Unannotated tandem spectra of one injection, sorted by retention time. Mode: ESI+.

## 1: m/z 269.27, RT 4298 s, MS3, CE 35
mz[212.225]=34
mz[213.117]=100
mz[253.113]=18

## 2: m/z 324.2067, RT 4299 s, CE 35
mz[212.148]=2
mz[268.153]=100

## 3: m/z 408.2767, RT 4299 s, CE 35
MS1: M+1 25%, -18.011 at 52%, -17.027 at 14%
mz[132.889]=10
mz[148.898]=14
mz[175.965]=11
mz[187.029]=17
mz[225.141]=15
mz[243.237]=7
mz[251.070]=34
mz[255.056]=30
mz[279.238]=17
mz[296.151]=14
mz[307.822]=11
mz[341.287]=50
mz[355.416]=60
mz[359.162]=26
mz[372.461]=25
mz[373.139]=9
mz[378.939]=51
mz[390.334]=100

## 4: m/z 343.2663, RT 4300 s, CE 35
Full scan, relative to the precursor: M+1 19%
mz[109.143]=2
mz[151.056]=2
mz[289.329]=2
mz[325.331]=100

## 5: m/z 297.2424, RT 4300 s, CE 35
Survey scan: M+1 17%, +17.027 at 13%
mz[169.121]=4
mz[239.114]=10
mz[251.183]=2
mz[279.178]=100
mz[280.230]=6

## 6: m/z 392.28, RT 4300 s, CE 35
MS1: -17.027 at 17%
mz[148.967]=100
mz[149.945]=12
mz[165.051]=9
mz[166.955]=29
mz[168.063]=11
mz[186.808]=6
mz[194.946]=4
mz[214.962]=5
mz[222.125]=7
mz[251.100]=6
mz[255.153]=10
mz[271.086]=16
mz[279.158]=15
mz[280.246]=9
mz[343.279]=46
mz[350.711]=12
mz[361.421]=10
mz[374.661]=33

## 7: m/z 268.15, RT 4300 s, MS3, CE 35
mz[120.924]=2
mz[156.177]=4
mz[212.189]=100
mz[252.195]=5

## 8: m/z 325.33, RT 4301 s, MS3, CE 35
mz[108.979]=13
mz[131.954]=16
mz[172.995]=29
mz[177.085]=28
mz[201.133]=7
mz[209.093]=16
mz[219.137]=17
mz[239.219]=18
mz[247.291]=51
mz[261.456]=12
mz[289.538]=14
mz[307.348]=100

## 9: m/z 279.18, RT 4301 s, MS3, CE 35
mz[90.990]=9
mz[107.107]=6
mz[136.975]=7
mz[144.959]=43
mz[147.128]=19
mz[151.372]=9
mz[165.145]=10
mz[173.062]=8
mz[191.235]=34
mz[203.202]=26
mz[219.303]=14
mz[223.174]=16
mz[235.241]=100
mz[243.234]=54
mz[250.926]=36
mz[261.059]=72

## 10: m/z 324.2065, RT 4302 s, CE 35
mz[212.180]=2
mz[268.218]=100

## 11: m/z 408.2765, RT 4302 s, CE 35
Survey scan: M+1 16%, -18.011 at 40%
mz[155.944]=12
mz[171.083]=5
mz[255.183]=23
mz[336.729]=12
mz[354.439]=20
mz[372.325]=4
mz[373.292]=9
mz[390.230]=100

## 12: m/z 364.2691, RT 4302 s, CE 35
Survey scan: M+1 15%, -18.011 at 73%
mz[138.978]=11
mz[146.898]=31
mz[160.802]=12
mz[181.128]=16
mz[189.952]=17
mz[207.057]=10
mz[241.209]=16
mz[257.210]=16
mz[259.284]=10
mz[270.268]=77
mz[273.977]=8
mz[277.269]=79
mz[279.257]=11
mz[293.207]=11
mz[305.202]=100
mz[309.171]=20
mz[315.226]=6
mz[319.001]=65
mz[328.244]=5
mz[329.102]=7
mz[345.825]=25
mz[347.220]=92

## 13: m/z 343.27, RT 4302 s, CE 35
mz[190.924]=3
mz[195.021]=3
mz[265.207]=2
mz[299.218]=2
mz[301.310]=3
mz[308.225]=3
mz[325.339]=100
mz[326.213]=3

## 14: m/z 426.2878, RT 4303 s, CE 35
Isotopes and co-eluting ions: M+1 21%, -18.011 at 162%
mz[123.059]=19
mz[166.035]=10
mz[188.163]=11
mz[191.216]=19
mz[233.281]=36
mz[408.015]=100
mz[418.313]=36

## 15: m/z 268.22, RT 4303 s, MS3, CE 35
mz[184.087]=4
mz[212.167]=100
mz[223.762]=3
mz[252.139]=9

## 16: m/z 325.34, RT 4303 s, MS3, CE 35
mz[116.916]=7
mz[123.172]=34
mz[171.320]=17
mz[213.173]=16
mz[240.926]=8
mz[247.371]=100
mz[249.222]=12
mz[251.060]=17
mz[257.400]=23
mz[269.338]=20
mz[277.071]=23
mz[279.346]=19
mz[288.520]=6
mz[307.438]=69

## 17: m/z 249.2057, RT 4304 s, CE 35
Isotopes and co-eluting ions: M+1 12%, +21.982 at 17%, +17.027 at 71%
mz[114.880]=22
mz[116.924]=12
mz[172.896]=100
mz[175.163]=6
mz[230.966]=13

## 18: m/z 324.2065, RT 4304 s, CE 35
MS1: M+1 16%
mz[212.028]=5
mz[268.119]=100

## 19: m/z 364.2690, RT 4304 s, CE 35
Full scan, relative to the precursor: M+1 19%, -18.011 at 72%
mz[109.938]=5
mz[137.024]=13
mz[167.120]=7
mz[208.844]=8
mz[213.271]=5
mz[277.140]=8
mz[286.949]=15
mz[295.341]=14
mz[305.140]=39
mz[329.094]=43
mz[335.355]=13
mz[336.273]=12
mz[346.296]=100
mz[347.153]=58

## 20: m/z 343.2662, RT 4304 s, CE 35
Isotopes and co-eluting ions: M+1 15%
mz[197.082]=2
mz[270.877]=2
mz[293.738]=7
mz[307.212]=6
mz[325.312]=100

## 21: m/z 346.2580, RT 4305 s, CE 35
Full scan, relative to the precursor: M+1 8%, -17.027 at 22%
mz[146.035]=14
mz[176.950]=100
mz[197.222]=31
mz[221.125]=52
mz[251.101]=46
mz[274.900]=26
mz[310.764]=32
mz[327.716]=18

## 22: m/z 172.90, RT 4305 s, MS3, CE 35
mz[58.850]=57
mz[116.922]=100

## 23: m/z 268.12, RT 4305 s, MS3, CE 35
mz[212.143]=100
mz[252.138]=5

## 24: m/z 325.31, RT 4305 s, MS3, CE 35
mz[95.087]=10
mz[97.092]=15
mz[105.020]=6
mz[109.037]=6
mz[121.314]=15
mz[122.903]=6
mz[136.905]=28
mz[151.045]=25
mz[162.966]=4
mz[183.224]=25
mz[185.059]=8
mz[196.963]=12
mz[224.800]=9
mz[247.387]=11
mz[249.472]=25
mz[261.114]=25
mz[265.199]=6
mz[269.296]=44
mz[271.334]=20
mz[283.602]=5
mz[289.271]=19
mz[307.390]=100

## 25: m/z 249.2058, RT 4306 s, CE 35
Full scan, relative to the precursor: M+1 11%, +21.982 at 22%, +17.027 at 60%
mz[116.952]=12
mz[133.141]=3
mz[173.087]=100
mz[174.928]=12
mz[230.975]=5

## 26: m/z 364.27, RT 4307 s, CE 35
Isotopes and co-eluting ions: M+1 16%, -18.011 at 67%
mz[170.884]=30
mz[185.177]=51
mz[203.840]=13
mz[245.037]=70
mz[251.023]=20
mz[252.055]=64
mz[259.162]=40
mz[277.283]=64
mz[305.058]=78
mz[323.061]=32
mz[328.147]=15
mz[329.327]=33
mz[346.053]=22
mz[347.253]=100

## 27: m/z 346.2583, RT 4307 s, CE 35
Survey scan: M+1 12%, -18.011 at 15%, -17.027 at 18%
mz[135.147]=6
mz[151.160]=37
mz[165.079]=3
mz[169.101]=5
mz[182.987]=11
mz[207.143]=8
mz[209.132]=6
mz[213.230]=6
mz[215.068]=26
mz[217.049]=11
mz[221.189]=15
mz[223.171]=8
mz[227.032]=26
mz[229.088]=7
mz[235.110]=33
mz[239.249]=17
mz[240.009]=5
mz[253.179]=21
mz[261.309]=7
mz[275.304]=100
mz[278.968]=12
mz[283.166]=8
mz[289.840]=5
mz[292.981]=67
mz[297.165]=37
mz[300.098]=6
mz[302.021]=5
mz[307.109]=18
mz[311.021]=93
mz[314.994]=10
mz[328.329]=71
mz[329.190]=21

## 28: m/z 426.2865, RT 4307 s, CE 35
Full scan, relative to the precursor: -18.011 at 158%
mz[219.182]=100
mz[289.728]=71
mz[408.213]=62

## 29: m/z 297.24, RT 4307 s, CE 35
mz[122.957]=2
mz[153.124]=2
mz[175.080]=2
mz[197.133]=3
mz[209.193]=3
mz[211.082]=2
mz[233.123]=3
mz[239.182]=7
mz[243.004]=3
mz[253.292]=3
mz[279.156]=100
mz[280.031]=3
mz[281.711]=3
mz[288.099]=3

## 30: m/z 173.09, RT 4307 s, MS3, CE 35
mz[59.032]=8
mz[107.057]=5
mz[114.220]=2
mz[114.933]=15
mz[116.937]=100

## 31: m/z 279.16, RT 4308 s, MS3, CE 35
mz[95.009]=53
mz[139.459]=28
mz[161.357]=86
mz[185.182]=16
mz[235.233]=100

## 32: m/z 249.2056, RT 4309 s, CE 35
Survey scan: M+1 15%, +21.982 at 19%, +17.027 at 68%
mz[114.121]=2
mz[116.968]=11
mz[173.030]=100
mz[174.919]=6
mz[228.966]=2
mz[231.026]=13

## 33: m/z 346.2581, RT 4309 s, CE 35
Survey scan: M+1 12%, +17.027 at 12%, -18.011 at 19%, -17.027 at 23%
mz[141.003]=22
mz[149.002]=9
mz[153.053]=20
mz[163.172]=26
mz[185.169]=16
mz[187.052]=10
mz[202.987]=40
mz[203.906]=8
mz[225.114]=69
mz[237.032]=21
mz[251.187]=100
mz[253.039]=15
mz[267.200]=14
mz[274.213]=18
mz[275.004]=84
mz[310.344]=51
mz[329.314]=74

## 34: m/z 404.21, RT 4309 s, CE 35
mz[181.123]=4
mz[192.998]=4
mz[323.185]=2
mz[329.904]=3
mz[332.740]=6
mz[337.203]=35
mz[341.188]=4
mz[355.273]=94
mz[386.998]=100
mz[387.694]=7

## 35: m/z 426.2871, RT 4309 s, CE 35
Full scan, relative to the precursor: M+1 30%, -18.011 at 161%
mz[124.875]=43
mz[163.071]=37
mz[224.945]=26
mz[312.678]=86
mz[334.305]=56
mz[366.406]=69
mz[384.115]=63
mz[385.301]=28
mz[388.196]=24
mz[390.215]=90
mz[396.165]=32
mz[408.299]=100

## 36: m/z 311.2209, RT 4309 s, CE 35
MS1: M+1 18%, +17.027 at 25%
mz[129.100]=11
mz[170.992]=5
mz[173.084]=3
mz[191.219]=5
mz[227.024]=3
mz[253.077]=11
mz[293.271]=100

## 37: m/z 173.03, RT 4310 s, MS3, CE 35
mz[59.080]=44
mz[110.689]=8
mz[114.832]=41
mz[116.908]=100
mz[130.917]=2
mz[145.014]=7

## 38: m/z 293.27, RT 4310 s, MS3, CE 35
mz[138.935]=11
mz[174.850]=10
mz[179.225]=5
mz[197.124]=3
mz[199.265]=6
mz[202.928]=8
mz[207.194]=3
mz[221.214]=17
mz[223.357]=9
mz[233.406]=25
mz[235.280]=41
mz[247.003]=17
mz[251.188]=21
mz[257.439]=36
mz[275.185]=100

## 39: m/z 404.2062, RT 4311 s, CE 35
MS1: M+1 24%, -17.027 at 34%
mz[153.068]=2
mz[265.193]=5
mz[295.102]=4
mz[307.311]=3
mz[337.372]=23
mz[351.100]=12
mz[355.229]=85
mz[358.272]=2
mz[368.906]=2
mz[387.221]=100

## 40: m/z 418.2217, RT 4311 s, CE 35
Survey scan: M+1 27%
mz[251.296]=2
mz[369.202]=10
mz[387.133]=100
mz[400.406]=3

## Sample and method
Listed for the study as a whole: food metagenome, blank sample
Mass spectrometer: LTQ-FT (Thermo Fisher Scientific)
Sample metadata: organism: food metagenome; food: Liquid milk
Study: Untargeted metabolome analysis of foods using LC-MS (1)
